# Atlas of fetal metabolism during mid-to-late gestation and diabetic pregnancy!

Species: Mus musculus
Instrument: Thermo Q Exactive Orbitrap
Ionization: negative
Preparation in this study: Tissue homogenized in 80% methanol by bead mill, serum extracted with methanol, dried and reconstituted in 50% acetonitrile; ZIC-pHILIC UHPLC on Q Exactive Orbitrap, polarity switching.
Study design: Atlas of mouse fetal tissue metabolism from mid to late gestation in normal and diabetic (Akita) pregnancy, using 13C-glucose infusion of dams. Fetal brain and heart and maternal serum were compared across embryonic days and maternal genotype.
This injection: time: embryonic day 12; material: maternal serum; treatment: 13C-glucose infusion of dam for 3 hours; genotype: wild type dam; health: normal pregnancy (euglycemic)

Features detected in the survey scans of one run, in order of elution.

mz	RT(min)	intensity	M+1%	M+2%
259.0421	4.61	2.3e4	-	-
218.0848	4.61	2.2e4	-	-
141.0176	4.61	2.2e4	-	-
160.0961	4.66	2.0e5	-	-
264.1076	4.66	1.8e5	10	-
158.1169	4.66	1.6e5	-	-
306.0564	4.66	1.1e5	-	-
149.0437	4.66	9.9e4	-	-
348.0894	4.66	9.1e4	-	-
308.0718	4.66	6.9e4	-	-
220.1176	4.66	3.3e4	-	-
160.9476	4.66	2.6e4	-	-
184.0964	4.66	2.2e4	-	-
168.0568	4.66	1.6e4	-	-
256.0661	4.71	1.9e5	-	-
130.1012	4.71	7.2e4	-	-
217.0814	4.71	6.7e4	-	-
334.0430	4.71	6.6e4	-	-
184.9672	4.71	5.2e4	-	-
293.1089	4.71	4.6e4	-	-
200.1025	4.71	4.2e4	-	-
302.0342	4.71	3.5e4	-	-
132.0899	4.71	2.8e4	-	-
182.9544	4.76	9.0e4	-	-
124.9823	4.76	4.7e4	-	-
200.0509	4.76	4.7e4	-	-
213.0112	4.76	4.0e4	-	-
259.0671	4.76	3.8e4	-	-
150.0155	4.76	3.1e4	-	-
205.0813	4.76	2.7e4	-	-
182.9784	4.76	2.7e4	-	-
220.0916	4.76	2.6e4	-	-
298.0765	4.76	2.2e4	-	-
182.0478	4.76	1.9e4	-	-
411.1248	4.76	1.7e4	-	-
114.0544	4.76	1.4e4	-	-
328.0980	4.82	7.3e4	-	-
101.9792	4.82	5.7e4	-	-
123.9870	4.82	5.1e4	-	-
201.1116	4.82	4.3e4	-	-
239.9860	4.82	3.6e4	-	-
236.0510	4.82	3.0e4	-	-
265.1028	4.82	2.7e4	-	-
148.9685	4.82	2.3e4	-	-
161.0915	4.82	2.0e4	-	-
273.0750	4.87	2.6e5	9	-
156.0114	4.87	1.9e5	-	-
310.0952	4.87	1.4e5	31	19
300.1186	4.87	9.5e4	-	-
162.0755	4.87	8.8e4	-	-
373.0902	4.87	7.1e4	39	-
251.0306	4.87	7.1e4	-	-
179.0656	4.87	7.0e4	-	-
112.0216	4.87	6.8e4	-	-
339.9254	4.87	4.7e4	-	-
162.9382	4.87	3.8e4	-	-
182.9447	4.87	3.0e4	-	-
158.0181	4.87	2.6e4	-	-
242.0503	4.87	2.5e4	-	-
357.9361	4.87	2.3e4	-	-
379.1106	4.87	2.2e4	-	-
113.0250	4.87	1.9e4	-	-
313.1053	4.87	1.5e4	-	-
358.0521	4.87	1.4e4	-	-
116.0700	4.92	4.7e5	6	-
250.0667	4.92	2.7e5	19	13
182.9366	4.92	1.2e5	-	-
115.0019	4.92	7.6e4	-	-
157.0148	4.92	5.5e4	-	-
233.0199	4.92	5.1e4	-	-
444.1964	4.92	4.9e4	-	-
342.1215	4.92	3.8e4	-	-
130.1039	4.92	3.2e4	-	-
184.9338	4.92	3.1e4	-	-
283.1320	4.92	3.0e4	-	-
176.0549	4.92	2.9e4	-	-
148.0899	4.92	2.2e4	-	-
189.0865	4.92	2.2e4	-	-
232.0246	4.92	2.0e4	-	-
131.0081	4.92	2.0e4	-	-
317.0990	4.97	1.2e5	14	-
267.0723	4.97	6.3e4	-	-
190.0810	4.97	4.0e4	-	-
188.0347	4.97	4.0e4	-	-
237.9490	4.97	3.4e4	-	-
218.0444	4.97	3.1e4	-	-
272.0487	4.97	2.2e4	-	-
134.0805	4.97	1.8e4	-	-
207.0244	4.97	1.5e4	-	-
94.9758	4.97	1.3e4	-	-
144.0285	5.02	3.3e5	12	7
320.1599	5.02	2.1e5	18	-
288.0588	5.02	1.8e5	-	-
126.0180	5.02	1.3e5	-	-
278.1231	5.02	6.7e4	27	-
313.9294	5.02	6.0e4	-	-
236.9517	5.02	5.2e4	-	-
341.1181	5.02	4.4e4	-	-
266.0618	5.02	3.7e4	-	-
406.1962	5.02	3.6e4	-	-
153.0288	5.02	3.4e4	-	-
127.0496	5.02	2.8e4	-	-
209.0398	5.02	2.6e4	-	-
269.0402	5.02	2.5e4	-	-
322.0073	5.02	2.3e4	-	-
342.1419	5.02	2.2e4	-	-
231.0219	5.02	2.2e4	-	-
304.0325	5.02	2.0e4	-	-
328.9733	5.02	1.5e4	-	-
88.0024	5.02	1.2e4	-	-
225.0630	5.08	3.9e5	11	-
414.1685	5.08	2.9e5	19	-
429.1520	5.08	1.6e5	24	-
241.0371	5.08	7.3e4	-	-
265.0558	5.08	6.7e4	-	-
377.0461	5.08	6.2e4	-	-
216.0975	5.08	6.2e4	-	-
524.2484	5.08	4.5e4	-	-
203.0657	5.08	3.4e4	-	-
279.0932	5.08	3.4e4	-	-
140.9845	5.08	3.3e4	-	-
392.1244	5.08	2.8e4	-	-
818.2478	5.08	2.7e4	-	-
137.0250	5.08	2.5e4	-	-
374.1138	5.08	2.4e4	-	-
495.1163	5.08	2.0e4	-	-
182.0110	5.08	1.9e4	-	-
284.1431	5.08	1.8e4	-	-
197.9562	5.08	1.6e4	-	-
185.1168	5.08	1.3e4	-	-
189.0388	5.13	4.0e5	8	-
407.1704	5.13	1.1e5	-	-
283.0768	5.13	6.1e4	-	-
116.0488	5.13	5.5e4	-	-
204.0785	5.13	3.8e4	-	-
184.8917	5.13	3.4e4	-	-
176.0006	5.13	3.4e4	-	-
145.0601	5.13	3.4e4	-	-
134.0264	5.13	3.2e4	-	-
257.1017	5.13	2.9e4	-	-
142.0644	5.13	2.8e4	-	-
173.0074	5.13	2.0e4	-	-
425.1075	5.18	2.4e5	19	-
298.9550	5.18	2.2e5	-	-
284.0140	5.18	1.4e5	-	-
387.1156	5.18	7.3e4	-	-
130.0493	5.18	6.9e4	-	-
203.1126	5.18	6.5e4	-	-
336.0773	5.18	5.3e4	-	-
203.1572	5.18	5.2e4	-	-
203.0711	5.18	4.6e4	-	-
316.1150	5.18	3.8e4	-	-
184.9511	5.18	3.6e4	-	-
447.0890	5.18	3.6e4	-	-
365.1335	5.18	3.4e4	-	-
636.1938	5.18	3.0e4	-	-
221.0651	5.18	2.9e4	-	-
230.1019	5.18	2.8e4	-	-
126.9033	5.23	4.0e5	-	-
198.9592	5.23	2.4e5	-	-
80.9726	5.23	1.5e5	-	-
347.0163	5.23	1.4e5	-	-
136.0386	5.23	1.3e5	-	-
182.9882	5.23	1.2e5	-	-
344.0734	5.23	1.0e5	-	-
132.1012	5.23	6.7e4	-	-
570.1643	5.23	5.4e4	-	-
441.0812	5.23	4.9e4	-	-
437.1671	5.23	4.5e4	-	-
125.9891	5.23	4.1e4	-	-
337.0793	5.23	3.7e4	-	-
346.0796	5.23	3.6e4	-	-
154.0492	5.23	3.4e4	-	-
70.2420	5.23	3.0e4	-	-
121.0489	5.23	3.0e4	-	-
224.0814	5.23	2.7e4	-	-
379.0873	5.23	2.7e4	-	-
94.9911	5.23	2.6e4	-	-
203.0533	5.23	2.5e4	-	-
231.0859	5.23	2.1e4	-	-
226.0552	5.23	1.9e4	-	-
315.0380	5.23	1.9e4	-	-
362.9901	5.23	1.9e4	-	-
305.0155	5.23	1.8e4	-	-
272.9710	5.23	1.7e4	-	-
102.0180	5.28	4.7e5	4	-
389.0838	5.28	1.3e5	-	-
398.9878	5.28	1.1e5	-	-
259.1287	5.28	8.7e4	-	-
137.0339	5.28	7.7e4	-	-
199.0958	5.28	4.7e4	-	-
124.9944	5.28	4.2e4	-	-
326.9483	5.28	3.7e4	-	-
536.1253	5.28	3.2e4	-	-
167.0334	5.28	2.5e4	-	-
213.1844	5.28	1.5e4	-	-
199.0437	5.33	1.7e5	-	-
187.0594	5.33	1.4e5	-	-
199.0508	5.33	9.2e4	-	-
403.0118	5.33	9.0e4	-	-
203.0292	5.33	7.8e4	-	-
78.9568	5.33	7.8e4	-	-
112.9593	5.33	5.9e4	-	-
298.9620	5.33	5.9e4	-	-
249.0061	5.33	5.5e4	-	-
511.0396	5.33	5.3e4	-	-
387.1045	5.33	3.3e4	-	-
331.5760	5.33	3.2e4	-	-
94.9889	5.33	3.2e4	-	-
293.5866	5.33	2.9e4	-	-
429.0081	5.33	2.6e4	-	-
188.9041	5.33	1.8e4	-	-
615.0131	5.33	1.5e4	-	-
75.0071	5.38	3.4e5	-	-
477.0575	5.38	3.3e5	14	-
406.0700	5.38	2.1e5	-	-
607.1107	5.38	1.4e5	21	-
399.2942	5.38	1.2e5	-	-
599.1243	5.38	1.2e5	-	-
398.8739	5.38	1.2e5	-	-
569.1615	5.38	1.1e5	-	-
821.1508	5.38	9.7e4	-	-
547.0602	5.38	9.2e4	-	-
99.7706	5.38	6.5e4	-	-
297.0132	5.38	6.5e4	-	-
502.0576	5.38	6.2e4	-	-
224.0364	5.38	4.3e4	-	-
277.0135	5.38	4.2e4	-	-
606.1140	5.38	4.1e4	-	-
293.1130	5.38	3.5e4	-	-
124.9534	5.38	3.2e4	-	-
422.1413	5.38	3.1e4	-	-
206.0653	5.38	2.7e4	-	-
641.1698	5.38	2.7e4	-	-
628.0957	5.38	2.7e4	-	-
854.1748	5.38	2.5e4	-	-
202.5308	5.38	2.2e4	-	-
428.0517	5.38	1.9e4	-	-
323.0194	5.38	1.9e4	-	-
112.0387	5.38	1.8e4	-	-
199.0264	5.43	4.6e5	-	-
410.1234	5.43	4.1e5	15	5
199.1109	5.43	4.1e5	6	-
199.0457	5.43	3.9e5	-	-
199.0694	5.43	3.3e5	11	-
503.0537	5.43	2.5e5	17	-
199.0629	5.43	2.0e5	-	-
225.0326	5.43	1.9e5	-	-
199.0478	5.43	1.7e5	-	-
610.1673	5.43	1.7e5	21	-
199.0735	5.43	1.3e5	-	-
437.0363	5.43	1.1e5	-	-
629.0926	5.43	1.1e5	-	-
459.0472	5.43	9.7e4	-	-
637.0802	5.43	9.6e4	-	-
429.0478	5.43	7.4e4	-	-
425.0770	5.43	6.5e4	-	-
632.1498	5.43	6.4e4	-	-
832.1941	5.43	5.8e4	-	-
814.2038	5.43	5.5e4	36	-
829.1365	5.43	5.3e4	-	-
163.0377	5.43	4.5e4	-	-
485.0434	5.43	3.6e4	-	-
810.2114	5.43	3.5e4	-	-
398.9687	5.43	3.2e4	-	-
659.0621	5.43	3.2e4	-	-
155.0445	5.43	2.9e4	-	-
163.0050	5.43	2.8e4	-	-
859.1055	5.43	2.7e4	-	-
497.0570	5.43	2.6e4	-	-
182.9472	5.43	2.6e4	-	-
114.9563	5.43	2.4e4	-	-
618.1529	5.43	2.3e4	-	-
491.1261	5.43	2.0e4	-	-
269.2474	5.43	2.0e4	-	-
865.1147	5.43	1.9e4	-	-
141.0904	5.43	1.9e4	-	-
180.0316	5.43	1.8e4	-	-
589.0169	5.43	1.7e4	-	-
370.0941	5.43	1.7e4	-	-
851.1190	5.43	1.7e4	-	-
70.3536	5.43	1.7e4	-	-
303.0099	5.48	3.9e5	7	-
199.0283	5.48	3.8e5	-	-
363.1045	5.48	3.8e5	12	-
399.0522	5.48	1.9e5	-	-
242.0768	5.48	1.8e5	12	-
317.0166	5.48	1.7e5	-	-
146.0805	5.48	1.6e5	-	-
199.0210	5.48	1.1e5	-	-
643.0883	5.48	1.0e5	18	-
613.1510	5.48	7.5e4	34	-
371.0900	5.48	7.1e4	-	-
843.1321	5.48	6.1e4	-	-
99.0066	5.48	5.9e4	-	-
581.0308	5.48	5.1e4	-	-
399.1930	5.48	3.7e4	-	-
182.9977	5.48	3.6e4	-	-
70.2422	5.48	3.2e4	-	-
510.0428	5.48	2.8e4	-	-
197.0803	5.48	2.1e4	-	-
96.9910	5.48	1.5e4	-	-
383.0449	5.54	2.4e5	23	-
199.0540	5.54	1.4e5	-	-
182.8981	5.54	9.8e4	-	-
302.0136	5.54	9.7e4	-	-
236.9920	5.54	8.7e4	-	-
191.0876	5.54	4.0e4	-	-
385.0863	5.54	4.0e4	-	-
398.0522	5.54	3.5e4	-	-
459.0179	5.54	3.3e4	-	-
93.0330	5.54	3.1e4	-	-
164.0912	5.54	2.9e4	-	-
137.0258	5.54	2.8e4	-	-
182.9794	5.54	2.7e4	-	-
190.0704	5.54	2.6e4	-	-
220.1455	5.54	2.4e4	-	-
261.1483	5.54	2.0e4	-	-
164.9534	5.54	1.8e4	-	-
122.0312	5.54	1.8e4	-	-
171.0646	5.58	2.8e5	10	-
199.1084	5.58	2.0e5	-	-
173.0550	5.58	1.5e5	-	-
265.0083	5.58	1.2e5	-	-
443.0443	5.58	1.1e5	-	-
630.1745	5.58	6.1e4	35	-
122.9740	5.58	5.2e4	-	-
116.0834	5.58	4.6e4	-	-
197.0381	5.58	4.6e4	-	-
373.0998	5.58	4.4e4	-	-
363.0723	5.58	4.4e4	-	-
369.0588	5.58	3.9e4	-	-
182.9433	5.58	2.8e4	-	-
286.9902	5.58	2.7e4	-	-
305.0002	5.58	2.5e4	-	-
94.9910	5.58	2.4e4	-	-
156.1012	5.58	2.1e4	-	-
413.0444	5.58	2.1e4	-	-
109.0043	5.58	2.1e4	-	-
100.0388	5.58	1.8e4	-	-
402.9684	5.58	1.8e4	-	-
116.0781	5.58	1.8e4	-	-
465.0258	5.58	1.6e4	-	-
380.9868	5.64	1.6e5	14	-
194.0284	5.64	1.3e5	18	-
182.9368	5.64	1.1e5	-	-
420.1254	5.64	1.0e5	22	-
388.0795	5.64	6.8e4	-	-
353.0391	5.64	6.5e4	-	-
199.0586	5.64	5.9e4	-	-
190.9480	5.64	4.8e4	-	-
379.0990	5.64	4.7e4	-	-
379.9904	5.64	4.7e4	-	-
277.0233	5.64	4.6e4	-	-
435.0870	5.64	4.5e4	-	-
465.0865	5.64	3.7e4	-	-
603.0129	5.64	3.3e4	-	-
267.0498	5.64	2.8e4	-	-
134.0344	5.64	2.7e4	-	-
324.9916	5.64	2.7e4	-	-
451.0908	5.64	2.7e4	-	-
381.0798	5.64	2.4e4	-	-
85.0027	5.64	1.9e4	-	-
230.9849	5.64	1.6e4	-	-
294.9919	5.69	3.9e5	9	-
372.9689	5.69	2.2e5	14	-
128.0700	5.69	1.7e5	-	-
450.9778	5.69	1.2e5	19	-
293.9958	5.69	9.7e4	-	-
433.1208	5.69	9.2e4	19	-
187.0958	5.69	9.2e4	-	-
261.0109	5.69	6.7e4	-	-
190.9903	5.69	5.4e4	-	-
371.9724	5.69	5.3e4	-	-
116.0561	5.69	4.5e4	-	-
343.0513	5.69	4.3e4	-	-
127.0747	5.69	4.2e4	-	-
185.0414	5.69	4.1e4	-	-
116.1028	5.69	3.5e4	-	-
375.0202	5.69	3.2e4	-	-
239.5654	5.69	3.0e4	-	-
129.0012	5.69	2.8e4	-	-
349.0888	5.69	2.7e4	-	-
326.9820	5.69	2.6e4	-	-
458.9639	5.69	2.6e4	-	-
111.0071	5.69	2.5e4	-	-
257.1018	5.69	1.7e4	-	-
72.9681	5.69	1.6e4	-	-
210.0791	5.69	1.6e4	-	-
454.1477	5.69	1.4e4	-	-
182.9874	5.74	9.9e4	-	-
215.0546	5.74	7.1e4	-	-
189.0751	5.74	5.5e4	-	-
265.0429	5.74	4.3e4	-	-
233.0765	5.74	4.3e4	-	-
305.0277	5.74	3.7e4	-	-
174.9760	5.74	3.3e4	-	-
364.9833	5.74	3.1e4	-	-
397.0634	5.74	2.9e4	-	-
432.1046	5.74	2.5e4	-	-
